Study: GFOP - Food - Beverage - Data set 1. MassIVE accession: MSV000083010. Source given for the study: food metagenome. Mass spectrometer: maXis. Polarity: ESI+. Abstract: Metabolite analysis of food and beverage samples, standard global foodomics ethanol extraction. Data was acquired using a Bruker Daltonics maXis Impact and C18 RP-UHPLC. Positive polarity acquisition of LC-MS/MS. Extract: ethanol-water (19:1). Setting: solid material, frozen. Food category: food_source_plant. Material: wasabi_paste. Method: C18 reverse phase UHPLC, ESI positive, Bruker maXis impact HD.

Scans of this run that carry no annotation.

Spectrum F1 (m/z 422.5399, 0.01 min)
(112.991, 28)
(131.003, 100)
(132.006, 20)
(149.015, 85)
(167.024, 31)
(269.939, 15)
(331.954, 17)
(333.955, 15)
(393.972, 18)
(413.974, 21)

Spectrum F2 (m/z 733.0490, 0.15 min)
(115.038, 17)
(131.003, 33)
(149.013, 39)
(167.021, 9)
(377.019, 33)
(386.027, 5)
(602.027, 18)
(622.030, 100)
(623.029, 10)
(644.007, 49)
(645.013, 6)

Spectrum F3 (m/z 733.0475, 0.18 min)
(115.037, 13)
(131.002, 32)
(135.005, 6)
(149.014, 33)
(167.023, 7)
(377.017, 40)
(602.020, 9)
(622.030, 97)
(623.028, 12)
(641.507, 6)
(644.011, 100)

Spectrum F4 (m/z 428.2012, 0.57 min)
(110.072, 20)
(114.059, 6)
(129.066, 5)
(146.061, 65)
(147.059, 9)
(148.077, 5)
(155.090, 6)
(163.041, 9)
(171.076, 8)
(207.065, 100)
(208.070, 11)
(239.114, 6)
(277.142, 13)
(294.171, 6)
(371.146, 6)
(389.211, 7)
(428.207, 8)

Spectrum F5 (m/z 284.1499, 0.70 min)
(103.054, 5)
(105.071, 100)
(106.073, 10)
(131.000, 5)
(134.098, 26)
(176.109, 4)
(206.117, 5)
(248.127, 10)
(266.138, 69)
(267.144, 8)

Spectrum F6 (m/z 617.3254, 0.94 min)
(175.120, 9)
(215.105, 7)
(287.135, 5)
(289.944, 5)
(331.957, 9)
(351.963, 7)
(353.958, 7)
(373.962, 5)
(393.969, 17)
(411.982, 4)
(413.980, 9)
(415.974, 14)
(455.987, 19)
(457.982, 8)
(475.990, 21)
(477.990, 32)
(540.007, 100)
(558.017, 32)
(617.326, 83)

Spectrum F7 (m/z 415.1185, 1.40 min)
(121.029, 54)
(122.031, 5)
(133.044, 100)
(134.049, 8)
(415.117, 12)

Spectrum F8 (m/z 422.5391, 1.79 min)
(112.991, 16)
(131.002, 100)
(149.013, 51)
(297.484, 23)
(299.491, 19)
(318.490, 29)

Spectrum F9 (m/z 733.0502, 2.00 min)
(115.038, 6)
(131.002, 35)
(149.013, 18)
(167.024, 9)
(377.017, 39)
(602.031, 9)
(622.028, 100)
(623.031, 14)
(644.008, 65)
(645.006, 7)

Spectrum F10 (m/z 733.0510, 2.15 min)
(131.001, 29)
(149.014, 28)
(167.023, 8)
(377.016, 28)
(602.023, 13)
(622.030, 100)
(623.029, 11)
(644.011, 65)
(645.016, 6)

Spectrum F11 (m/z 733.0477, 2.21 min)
(115.036, 11)
(131.002, 30)
(149.014, 36)
(167.026, 12)
(377.018, 43)
(602.015, 9)
(622.028, 100)
(623.034, 18)
(644.010, 68)
(645.010, 13)

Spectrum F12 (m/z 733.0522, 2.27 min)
(115.040, 7)
(131.000, 16)
(149.011, 21)
(167.025, 9)
(377.016, 37)
(379.019, 7)
(602.027, 14)
(622.029, 100)
(623.030, 10)
(644.014, 60)

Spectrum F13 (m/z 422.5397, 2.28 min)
(98.977, 29)
(131.003, 100)
(149.010, 69)
(167.023, 25)

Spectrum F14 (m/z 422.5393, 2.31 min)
(131.004, 100)
(149.014, 81)
(167.025, 23)
(288.483, 16)
(297.489, 34)
(307.494, 22)
(319.487, 15)
(376.512, 14)

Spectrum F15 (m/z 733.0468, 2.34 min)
(115.037, 11)
(131.004, 37)
(149.012, 26)
(167.024, 11)
(377.019, 38)
(602.019, 14)
(622.030, 100)
(623.029, 18)
(644.013, 73)
(645.018, 14)

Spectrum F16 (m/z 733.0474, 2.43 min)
(131.003, 29)
(149.012, 34)
(167.024, 22)
(377.016, 50)
(602.015, 8)
(622.028, 100)
(623.026, 13)
(644.013, 85)
(645.011, 13)

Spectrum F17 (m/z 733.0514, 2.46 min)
(115.038, 9)
(131.001, 22)
(149.013, 29)
(377.018, 40)
(602.021, 12)
(603.031, 5)
(622.030, 100)
(623.034, 16)
(644.011, 59)
(645.018, 9)

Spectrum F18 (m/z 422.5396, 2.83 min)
(112.994, 19)
(131.002, 74)
(149.012, 100)
(167.023, 25)
(331.958, 22)

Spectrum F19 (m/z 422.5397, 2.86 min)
(131.003, 92)
(149.013, 100)
(215.143, 35)
(415.972, 34)

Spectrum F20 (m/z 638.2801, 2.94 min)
(221.081, 100)
(222.085, 13)
(579.205, 19)
(580.214, 7)
(638.280, 20)

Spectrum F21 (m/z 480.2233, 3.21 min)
(181.051, 14)
(225.077, 100)
(226.080, 13)

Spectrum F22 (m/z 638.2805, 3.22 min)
(221.082, 100)
(222.086, 11)
(259.105, 5)
(579.208, 15)
(580.212, 5)
(638.278, 14)

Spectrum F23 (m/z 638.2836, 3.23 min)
(177.056, 5)
(221.082, 100)
(222.085, 13)
(259.104, 5)
(579.208, 12)
(638.283, 16)

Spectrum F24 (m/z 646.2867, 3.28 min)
(195.065, 100)
(196.071, 14)
(207.067, 13)
(287.055, 4)
(587.214, 8)
(588.212, 4)
(644.012, 14)
(646.296, 13)

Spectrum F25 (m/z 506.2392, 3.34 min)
(177.056, 10)
(221.081, 100)
(222.084, 13)
(447.168, 6)

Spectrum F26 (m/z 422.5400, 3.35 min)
(112.992, 26)
(131.003, 100)
(149.010, 54)
(167.026, 14)

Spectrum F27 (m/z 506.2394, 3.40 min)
(133.044, 5)
(135.038, 7)
(175.040, 5)
(177.055, 11)
(207.066, 12)
(208.071, 4)
(221.082, 100)
(222.085, 12)
(447.166, 4)

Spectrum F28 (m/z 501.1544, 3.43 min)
(133.044, 90)
(134.046, 5)
(135.039, 5)
(147.043, 10)
(175.040, 31)
(207.066, 100)
(208.069, 8)
(295.098, 9)
(501.155, 17)

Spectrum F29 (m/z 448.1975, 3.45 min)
(151.040, 28)
(195.066, 100)
(196.070, 10)
(389.124, 38)
(390.128, 8)

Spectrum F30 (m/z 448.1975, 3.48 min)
(151.040, 26)
(195.067, 100)
(196.070, 8)
(359.114, 6)
(371.118, 5)
(389.125, 46)
(390.135, 7)
